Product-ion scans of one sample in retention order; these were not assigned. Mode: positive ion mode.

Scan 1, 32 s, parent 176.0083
msms <- data.frame(mz_array = c(97.9947, 107.0003, 107.9933, 116.0049, 117.0031, 125.0095, 137.0013, 137.9980, 146.0072, 147.0045),
  intensity_array = c(63, 99, 18, 100, 21, 29, 76, 12, 64, 11))

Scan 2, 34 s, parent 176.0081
msms <- data.frame(mz_array = c(97.9949, 106.9996, 107.9966, 116.0055, 117.0050, 125.0111, 137.0001, 138.0007, 146.0067, 147.0031),
  intensity_array = c(45, 70, 8, 100, 13, 12, 58, 9, 61, 14))

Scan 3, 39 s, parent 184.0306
msms <- data.frame(mz_array = c(105.9752, 113.9872, 114.9854, 123.9888, 134.9153, 143.9792, 144.9877, 145.9882, 150.9464, 153.9977),
  intensity_array = c(15, 11, 19, 12, 12, 11, 100, 19, 11, 15))

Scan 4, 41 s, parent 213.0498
msms <- data.frame(mz_array = c(97.9938, 106.9998, 116.0048, 125.0095, 134.9800, 137.0010, 137.9930, 146.0066, 147.0062, 176.0076),
  intensity_array = c(16, 22, 54, 6, 12, 77, 7, 100, 8, 21))

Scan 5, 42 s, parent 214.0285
msms <- data.frame(mz_array = c(97.9953, 107.0002, 116.0049, 137.0015, 137.0618, 137.9984, 146.0068, 147.0038, 176.0067, 177.0099),
  intensity_array = c(24, 56, 52, 97, 15, 10, 100, 14, 38, 11))

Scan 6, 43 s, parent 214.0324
msms <- data.frame(mz_array = c(97.9953, 106.9985, 116.0046, 134.9745, 137.0008, 137.9963, 146.0067, 147.0057, 175.0209, 176.0087),
  intensity_array = c(25, 32, 44, 8, 71, 9, 100, 11, 8, 21))

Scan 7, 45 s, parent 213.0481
msms <- data.frame(mz_array = c(97.9943, 106.9991, 116.0052, 125.0118, 137.0018, 137.0557, 146.0077, 154.0275, 176.0049, 184.0331),
  intensity_array = c(22, 32, 61, 14, 72, 13, 100, 9, 24, 12))

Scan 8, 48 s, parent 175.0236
msms <- data.frame(mz_array = c(89.9747, 97.9943, 106.9999, 107.9968, 116.0050, 117.0013, 125.0104, 137.0007, 146.0076, 147.0061),
  intensity_array = c(8, 49, 84, 9, 100, 10, 10, 54, 89, 12))

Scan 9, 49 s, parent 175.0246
msms <- data.frame(mz_array = c(97.9943, 98.9919, 107.0007, 107.9992, 116.0046, 117.0047, 125.0112, 137.0003, 146.0073, 147.0054),
  intensity_array = c(61, 10, 91, 12, 90, 16, 20, 79, 100, 14))

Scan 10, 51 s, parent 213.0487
msms <- data.frame(mz_array = c(97.9947, 106.9994, 116.0052, 136.9991, 145.0261, 146.0068, 176.0091, 184.0307, 193.0126, 211.0277),
  intensity_array = c(45, 37, 60, 100, 26, 91, 38, 27, 26, 26))

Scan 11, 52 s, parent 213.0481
msms <- data.frame(mz_array = c(97.9949, 106.9989, 116.0050, 134.9761, 137.0000, 137.0591, 146.0059, 175.0222, 176.0099, 184.0320),
  intensity_array = c(29, 41, 97, 29, 90, 21, 100, 19, 23, 20))

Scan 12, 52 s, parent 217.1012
msms <- data.frame(mz_array = c(97.9935, 106.9981, 116.0059, 136.9988, 138.0000, 140.0110, 140.9923, 146.0064, 147.0012, 176.0065),
  intensity_array = c(25, 43, 69, 86, 28, 20, 17, 100, 31, 16))

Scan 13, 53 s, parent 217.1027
msms <- data.frame(mz_array = c(97.9926, 106.9988, 116.0054, 125.0073, 137.0011, 137.9989, 139.0000, 146.0062, 147.0033, 176.0060),
  intensity_array = c(22, 31, 52, 21, 71, 16, 16, 100, 27, 33))

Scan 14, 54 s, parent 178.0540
msms <- data.frame(mz_array = c(97.9926, 101.0030, 107.0000, 107.9981, 116.0050, 125.0108, 137.0009, 140.0087, 146.0067, 147.0023),
  intensity_array = c(38, 41, 67, 17, 100, 15, 52, 17, 36, 17))

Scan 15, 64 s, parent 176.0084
msms <- data.frame(mz_array = c(97.9948, 107.0000, 116.0055, 117.0036, 118.0007, 125.0118, 137.0000, 137.9974, 146.0078, 147.0061),
  intensity_array = c(34, 58, 100, 10, 8, 14, 51, 10, 61, 13))

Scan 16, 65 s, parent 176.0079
msms <- data.frame(mz_array = c(97.9944, 98.9900, 106.9995, 116.0047, 117.0004, 125.0122, 137.0005, 138.0000, 146.0072, 147.0056),
  intensity_array = c(46, 9, 75, 100, 9, 17, 59, 19, 70, 14))

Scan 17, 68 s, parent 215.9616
msms <- data.frame(mz_array = c(97.9935, 106.9979, 116.0053, 137.0011, 137.9989, 146.0064, 147.0043, 147.9976, 176.0066, 177.0062),
  intensity_array = c(36, 50, 44, 100, 37, 99, 41, 13, 39, 22))

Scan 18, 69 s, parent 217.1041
msms <- data.frame(mz_array = c(106.9995, 116.0048, 137.0005, 138.0013, 138.9988, 140.0092, 146.0083, 147.0059, 159.0029, 176.0093),
  intensity_array = c(33, 45, 67, 18, 12, 17, 100, 24, 12, 13))

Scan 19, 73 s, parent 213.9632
msms <- data.frame(mz_array = c(97.9957, 98.9892, 106.9988, 116.0065, 137.0005, 138.0026, 146.0069, 147.0074, 176.0056, 177.0065),
  intensity_array = c(21, 8, 58, 33, 78, 11, 100, 7, 49, 7))

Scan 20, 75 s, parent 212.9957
msms <- data.frame(mz_array = c(97.9975, 106.9998, 107.9983, 116.0051, 125.0099, 134.9804, 136.9995, 137.9956, 146.0061, 176.0097),
  intensity_array = c(20, 64, 11, 35, 16, 14, 88, 11, 100, 40))

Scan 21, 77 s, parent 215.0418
msms <- data.frame(mz_array = c(97.9947, 106.9980, 107.9957, 116.0056, 125.0149, 136.9994, 138.0003, 146.0063, 147.0079, 176.0053),
  intensity_array = c(43, 33, 12, 48, 15, 88, 16, 100, 35, 23))

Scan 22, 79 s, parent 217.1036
msms <- data.frame(mz_array = c(97.9932, 106.9986, 116.0040, 137.0017, 138.0027, 140.0072, 146.0074, 176.0043, 177.0065, 217.1017),
  intensity_array = c(22, 34, 59, 81, 24, 17, 100, 40, 22, 17))

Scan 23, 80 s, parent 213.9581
msms <- data.frame(mz_array = c(90.9810, 97.9945, 106.9981, 116.0048, 134.9768, 137.0015, 139.0756, 146.0071, 147.0052, 176.0079),
  intensity_array = c(13, 27, 37, 41, 10, 100, 11, 80, 28, 19))

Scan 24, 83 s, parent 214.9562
msms <- data.frame(mz_array = c(97.9942, 99.9905, 106.9989, 116.0067, 125.0112, 137.0008, 137.9942, 146.0062, 147.0058, 176.0044),
  intensity_array = c(28, 7, 25, 40, 10, 100, 17, 70, 12, 31))

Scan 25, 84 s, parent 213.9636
msms <- data.frame(mz_array = c(97.9907, 106.9975, 116.0028, 117.0048, 125.0034, 137.0006, 138.0000, 146.0066, 147.0036, 176.0077),
  intensity_array = c(16, 22, 43, 8, 8, 100, 20, 68, 18, 20))

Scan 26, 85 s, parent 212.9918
msms <- data.frame(mz_array = c(89.9829, 97.9934, 98.9970, 106.9986, 116.0044, 134.0484, 136.9998, 146.0067, 176.0081, 194.9887),
  intensity_array = c(11, 28, 8, 31, 55, 8, 100, 63, 36, 8))

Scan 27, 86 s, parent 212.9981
msms <- data.frame(mz_array = c(97.9960, 107.0004, 116.0045, 117.0060, 134.9757, 137.0028, 137.9904, 146.0064, 176.0057, 177.0025),
  intensity_array = c(22, 57, 53, 5, 6, 60, 11, 100, 42, 5))

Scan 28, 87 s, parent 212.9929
msms <- data.frame(mz_array = c(97.9927, 106.9982, 116.0038, 125.0051, 136.9996, 146.0072, 176.0056),
  intensity_array = c(10, 25, 24, 14, 79, 100, 27))

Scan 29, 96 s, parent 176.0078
msms <- data.frame(mz_array = c(97.9945, 106.9999, 116.0042, 117.0037, 125.0100, 137.0012, 137.9986, 138.9532, 146.0066, 147.0062),
  intensity_array = c(45, 92, 90, 8, 10, 74, 14, 8, 100, 11))

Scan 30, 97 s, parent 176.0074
msms <- data.frame(mz_array = c(97.9936, 99.9895, 107.0001, 107.9973, 108.9967, 116.0051, 117.0015, 137.0002, 146.0076, 147.0039),
  intensity_array = c(39, 9, 56, 10, 9, 89, 14, 69, 100, 14))

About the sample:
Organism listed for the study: Fungi
Acquired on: maXis
Study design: A collection of fungal isolates from varied environments profiled by LC-MS on a maXis instrument for the GNPS platform.
Method: maXis
Title: Fungi Collection
